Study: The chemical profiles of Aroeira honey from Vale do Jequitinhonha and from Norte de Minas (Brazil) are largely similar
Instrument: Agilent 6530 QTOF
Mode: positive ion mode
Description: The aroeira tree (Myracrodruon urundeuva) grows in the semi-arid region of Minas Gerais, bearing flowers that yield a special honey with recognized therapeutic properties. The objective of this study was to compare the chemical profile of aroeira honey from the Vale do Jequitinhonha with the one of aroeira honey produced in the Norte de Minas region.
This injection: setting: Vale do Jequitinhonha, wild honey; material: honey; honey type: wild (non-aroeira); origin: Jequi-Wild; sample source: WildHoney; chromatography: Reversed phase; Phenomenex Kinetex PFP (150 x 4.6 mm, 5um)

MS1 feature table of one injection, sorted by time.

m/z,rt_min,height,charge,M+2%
110.065,3.82,1.2e3,-,-
250.090,3.82,9.8e2,-,-
345.059,3.84,3.4e3,-,-
252.956,3.84,1.1e3,-,-
244.942,3.85,1.9e3,-,-
276.144,3.85,1.3e3,-,-
140.987,3.85,1.1e3,-,-
110.071,3.86,1.6e3,-,-
378.176,3.86,1.4e3,-,-
332.985,3.86,1.3e3,-,-
305.074,3.86,1.0e3,-,-
129.055,3.86,9.6e2,-,-
381.097,3.86,1.8e3,-,-
174.970,3.86,9.9e2,-,-
113.002,3.88,1.1e3,-,-
112.040,3.89,2.1e3,-,-
241.031,3.89,1.3e3,-,-
112.957,3.89,1.3e3,-,-
267.058,3.90,1.6e3,-,-
360.166,3.90,1.3e3,-,-
116.071,3.90,1.0e3,-,-
167.997,3.91,2.2e3,-,-
130.084,3.91,1.2e3,-,-
152.032,3.91,1.5e3,-,-
258.107,3.91,1.1e3,-,-
152.071,3.92,1.7e3,-,-
114.065,3.92,1.5e3,-,-
219.947,3.92,1.4e3,-,-
155.975,3.92,1.1e3,-,-
110.010,3.92,1.1e3,-,-
126.968,3.92,9.4e2,-,-
131.053,3.93,1.5e3,-,-
142.948,3.94,1.1e3,-,-
265.974,3.94,9.6e2,-,-
196.950,3.94,9.5e2,-,-
121.991,3.95,1.5e3,-,-
159.027,3.96,1.8e3,-,-
140.003,3.96,1.8e3,-,-
218.137,3.96,9.8e2,-,-
338.345,3.96,9.6e2,-,-
137.965,3.97,1.3e3,-,-
250.086,3.97,1.1e3,-,-
303.146,3.97,1.1e3,-,-
381.100,3.98,1.8e3,-,-
141.961,3.98,1.0e3,-,-
312.133,3.99,2.2e3,-,-
110.010,3.99,1.2e3,-,-
170.996,4.00,1.3e3,-,-
378.178,4.00,9.6e2,-,-
145.051,4.01,1.5e3,-,-
144.067,4.01,1.2e3,-,-
133.928,4.02,1.2e3,-,-
122.968,4.03,1.6e3,-,-
332.988,4.03,1.5e3,-,-
106.973,4.03,1.0e3,-,-
110.059,4.03,9.4e2,-,-
441.298,4.04,1.4e3,-,-
128.073,4.04,1.1e3,-,-
113.000,4.04,1.0e3,-,-
152.983,4.05,1.3e3,-,-
218.932,4.05,1.1e3,-,-
280.103,4.06,1.0e3,-,-
122.097,4.07,2.5e3,-,-
109.944,4.07,1.7e3,-,-
145.049,4.07,1.2e3,-,-
297.241,4.07,1.8e3,-,-
179.072,4.07,1.4e3,-,-
110.072,4.08,1.3e3,-,-
126.968,4.09,1.0e3,-,-
276.145,4.10,2.0e3,-,-
128.071,4.10,1.4e3,-,-
138.056,4.10,1.2e3,-,-
180.973,4.10,1.1e3,-,-
109.102,4.10,1.0e3,-,-
265.025,4.11,1.6e3,-,-
116.931,4.11,1.2e3,-,-
312.140,4.12,1.7e3,-,-
216.125,4.12,1.5e3,-,-
231.082,4.12,1.1e3,-,-
170.997,4.13,1.2e3,-,-
233.137,4.13,1.2e3,-,-
286.091,4.13,9.6e2,-,-
166.960,4.13,1.8e3,-,-
309.124,4.13,1.2e3,-,-
122.055,4.14,1.1e3,-,-
343.042,4.14,1.0e3,-,-
112.050,4.14,9.4e2,-,-
149.058,4.15,1.8e3,-,-
303.148,4.15,1.3e3,-,-
353.303,4.15,1.3e3,-,-
245.073,4.15,1.1e3,-,-
329.173,4.16,2.0e3,-,-
193.931,4.16,1.4e3,-,-
489.124,4.16,1.2e3,-,-
391.285,4.17,2.7e3,-,-
267.060,4.17,1.6e3,-,-
114.947,4.17,1.2e3,-,-
235.008,4.17,9.9e2,-,-
185.043,4.17,9.5e2,-,-
297.238,4.18,1.7e3,-,-
182.082,4.18,1.3e3,-,-
297.058,4.18,9.6e2,-,-
393.298,4.18,2.6e3,-,-
441.802,4.18,1.3e3,-,-
943.991,4.18,1.1e3,-,-
258.134,4.18,1.0e3,-,-
113.964,4.19,3.5e3,-,-
138.967,4.19,3.4e3,-,-
332.989,4.19,1.4e3,-,-
150.980,4.19,1.2e3,-,-
254.959,4.20,2.0e3,-,-
276.114,4.20,1.6e3,-,-
337.049,4.20,1.5e3,-,-
162.999,4.20,1.1e3,-,-
337.045,4.21,2.0e3,-,-
347.096,4.21,1.8e3,-,-
215.139,4.21,1.6e3,-,-
126.949,4.21,1.4e3,-,-
112.999,4.22,1.3e3,-,-
192.976,4.22,9.5e2,-,-
180.998,4.23,1.1e3,-,-
142.994,4.23,1.5e3,-,-
204.056,4.23,1.4e3,-,-
384.194,4.23,1.3e3,-,-
313.178,4.23,1.0e3,-,-
353.039,4.24,1.9e3,-,-
100.957,4.24,1.5e3,-,-
188.998,4.25,2.1e3,-,-
122.966,4.25,1.3e3,-,-
275.008,4.25,1.2e3,-,-
241.026,4.25,1.1e3,-,-
109.944,4.26,1.5e3,-,-
121.030,4.27,2.9e3,-,-
122.097,4.27,2.5e3,-,-
315.158,4.27,1.9e3,-,-
172.953,4.27,1.4e3,-,-
144.103,4.27,1.2e3,-,-
220.970,4.27,1.1e3,-,-
105.035,4.28,9.4e2,-,-
219.048,4.29,2.3e3,-,-
110.008,4.29,1.3e3,-,-
271.261,4.29,1.0e3,-,-
149.059,4.29,1.8e3,-,-
180.973,4.30,9.5e2,-,-
234.149,4.31,2.2e3,-,-
204.058,4.34,1.2e3,-,-
217.109,4.34,1.1e3,-,-
119.035,4.34,1.3e3,-,-
193.931,4.34,1.1e3,-,-
316.997,4.35,1.7e3,-,-
150.114,4.35,1.5e3,-,-
218.931,4.35,1.0e3,-,-
160.134,4.36,2.8e3,-,-
236.150,4.37,9.9e2,-,-
244.943,4.38,1.8e3,-,-
122.097,4.39,2.8e3,-,-
142.949,4.39,1.0e3,-,-
301.199,4.39,9.7e2,-,-
167.033,4.40,1.2e3,-,-
120.954,4.40,2.6e3,-,-
167.036,4.40,1.8e3,-,-
381.102,4.40,1.4e3,-,-
315.156,4.40,1.4e3,-,-
126.966,4.42,1.2e3,-,-
102.944,4.44,1.1e3,-,-
111.044,4.45,1.2e3,-,-
142.948,4.45,9.6e2,-,-
311.139,4.45,1.1e3,-,-
105.033,4.45,1.1e3,-,-
109.944,4.46,1.6e3,-,-
273.184,4.46,1.2e3,-,-
316.137,4.46,9.9e2,-,-
273.096,4.47,2.0e3,-,-
235.010,4.47,1.1e3,-,-
241.030,4.47,1.0e3,-,-
122.056,4.48,9.6e2,-,-
126.056,4.49,1.8e3,-,-
152.982,4.49,1.7e3,-,-
382.148,4.49,1.6e3,-,-
158.996,4.49,1.3e3,-,-
124.990,4.49,9.5e2,-,-
234.907,4.50,1.3e3,-,-
168.953,4.50,1.2e3,-,-
132.102,4.51,3.1e3,-,-
279.159,4.51,2.2e3,-,-
204.056,4.51,1.1e3,-,-
331.101,4.52,1.5e3,-,-
114.064,4.52,9.7e2,-,-
154.979,4.52,9.6e2,-,-
244.942,4.53,1.8e3,-,-
104.009,4.53,1.4e3,-,-
441.802,4.53,1.2e3,-,-
278.151,4.53,1.0e3,-,-
124.964,4.53,9.7e2,-,-
275.112,4.55,1.9e3,-,-
198.931,4.56,1.3e3,-,-
207.032,4.56,1.2e3,-,-
141.961,4.56,1.1e3,-,-
309.059,4.57,1.0e3,-,-
123.045,4.58,1.3e3,-,-
